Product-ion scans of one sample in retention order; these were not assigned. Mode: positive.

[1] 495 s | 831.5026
184.0734; 100
831.4983; 96
309.2793; 74
133.0868; 16
828.9968; 9
310.2845; 9
828.4919; 7
185.0750; 6
89.0625; 5
765.4727; 5
481.2574; 4
155.0716; 4
507.2856; 4
765.9670; 3
829.4933; 3
265.2553; 3
701.4786; 3

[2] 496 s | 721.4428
721.4373; 100
309.2803; 61
310.2839; 27
184.0739; 26
718.9354; 10
133.0860; 9
718.4266; 9
265.2498; 6
719.4341; 6
199.1353; 4
577.5123; 4
308.2933; 4
359.2603; 4

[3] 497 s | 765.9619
184.0744; 100
765.9598; 41
309.2808; 32
185.0773; 14
623.5078; 12
186.0775; 7
625.5121; 6
762.5828; 4
133.0886; 4
762.4496; 4
310.2829; 4
762.9651; 4

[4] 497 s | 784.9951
184.0744; 100
309.2798; 18
782.5663; 8
185.0747; 5
599.4993; 4
723.4903; 4
577.5206; 4
146.9834; 3
603.5412; 3
310.2825; 3

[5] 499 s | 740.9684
184.0742; 100
599.5023; 16
306.2817; 13
309.2797; 12
600.5080; 7
308.2961; 6
313.2728; 5
199.1358; 4
310.2804; 4
185.0785; 4

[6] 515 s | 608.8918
283.2634; 100
284.2692; 21

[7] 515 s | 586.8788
283.2634; 100
284.2660; 24
133.0858; 14
583.8924; 8
481.2657; 6
89.0609; 5
305.1599; 5
435.2245; 4
437.2511; 4

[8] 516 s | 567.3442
567.3439; 100
283.2638; 39
284.2680; 10
310.3109; 2
479.2520; 2
437.2369; 2
285.2705; 1
391.1983; 1
133.0894; 1
99.0445; 1
282.2804; 1

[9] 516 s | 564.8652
283.2646; 100
284.2686; 27
310.3102; 9
282.2816; 6
133.0844; 6
155.0739; 5
478.3284; 5
99.0456; 4
184.0727; 4
89.0613; 4

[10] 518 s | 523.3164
523.3160; 100
283.2642; 52
284.2669; 14
520.3119; 3
99.0442; 3
367.1974; 2

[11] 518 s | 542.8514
283.2646; 100
284.2662; 28

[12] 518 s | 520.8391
283.2638; 100
284.2637; 11
184.0722; 8
99.0454; 7
391.2009; 5
349.1842; 5

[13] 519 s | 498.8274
283.2629; 100
495.5708; 58
496.5652; 15
284.2676; 11
133.0862; 10

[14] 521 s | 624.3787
622.0289; 100
540.0068; 11
624.3768; 5
477.9898; 4
558.0147; 4

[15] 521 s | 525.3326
525.3333; 100
283.2637; 44
522.5968; 22
523.5989; 13
284.2699; 10
184.0770; 5
133.0865; 3
381.3329; 3
522.8274; 3

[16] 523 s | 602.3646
602.3629; 100
309.2812; 30
310.2830; 11
365.1150; 4
435.2188; 3
311.2947; 3

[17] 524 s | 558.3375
558.3378; 100
309.2802; 34
310.2811; 9
435.2125; 2
555.3265; 2
99.0468; 1
375.1993; 1

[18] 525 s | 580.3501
580.3533; 100
309.2804; 52
310.2827; 17
184.0758; 6

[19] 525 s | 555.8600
309.2807; 100
310.2812; 31
109.1045; 5

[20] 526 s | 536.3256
536.3245; 100
309.2790; 39
310.2805; 11
264.2694; 9
282.2784; 5
95.0858; 4
265.2722; 4
133.0855; 4

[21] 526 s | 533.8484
309.2808; 100
310.2794; 13
89.0606; 11

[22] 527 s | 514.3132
514.3126; 100
309.2769; 27
310.2801; 11
265.2531; 5

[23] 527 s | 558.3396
309.2793; 100
310.2823; 19
558.3378; 12
133.0858; 11
265.2545; 10
311.2866; 10
393.2090; 6
144.0793; 5

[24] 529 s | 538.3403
538.3410; 100
309.2813; 47
264.2695; 22
536.3326; 7
184.0749; 7
125.0011; 5
310.2708; 5
393.2089; 5

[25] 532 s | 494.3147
494.3104; 100
309.2799; 59
492.5536; 25

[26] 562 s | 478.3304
478.3308; 100
184.0745; 40
124.9983; 27

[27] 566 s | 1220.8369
184.0742; 100
828.5512; 69
806.5664; 50
829.5554; 32
807.5716; 24
769.4769; 18
645.4851; 15
770.4835; 12
830.5575; 9
808.5759; 7
646.4874; 6
185.0765; 5
146.9825; 4
771.4852; 3

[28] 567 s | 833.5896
184.0744; 100
830.5596; 11
646.4900; 9
647.4921; 8
771.4812; 8
146.9820; 8
833.5853; 6
185.0767; 6
770.4831; 6
550.3306; 5
478.3303; 4
829.5539; 4

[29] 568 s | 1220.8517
184.0744; 100
828.5518; 69
806.5695; 48
829.5531; 27
807.5711; 23
769.4772; 22
645.4866; 11
830.5575; 9
770.4865; 8
808.5766; 8
185.0778; 8
146.9820; 6
646.4883; 5

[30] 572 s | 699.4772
699.4744; 100
184.0737; 83
311.2955; 5
157.1071; 4

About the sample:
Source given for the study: food metagenome
Acquired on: maXis
Sample: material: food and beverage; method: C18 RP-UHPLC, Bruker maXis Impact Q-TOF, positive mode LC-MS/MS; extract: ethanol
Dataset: Global Foodomics dataset 3500
MassIVE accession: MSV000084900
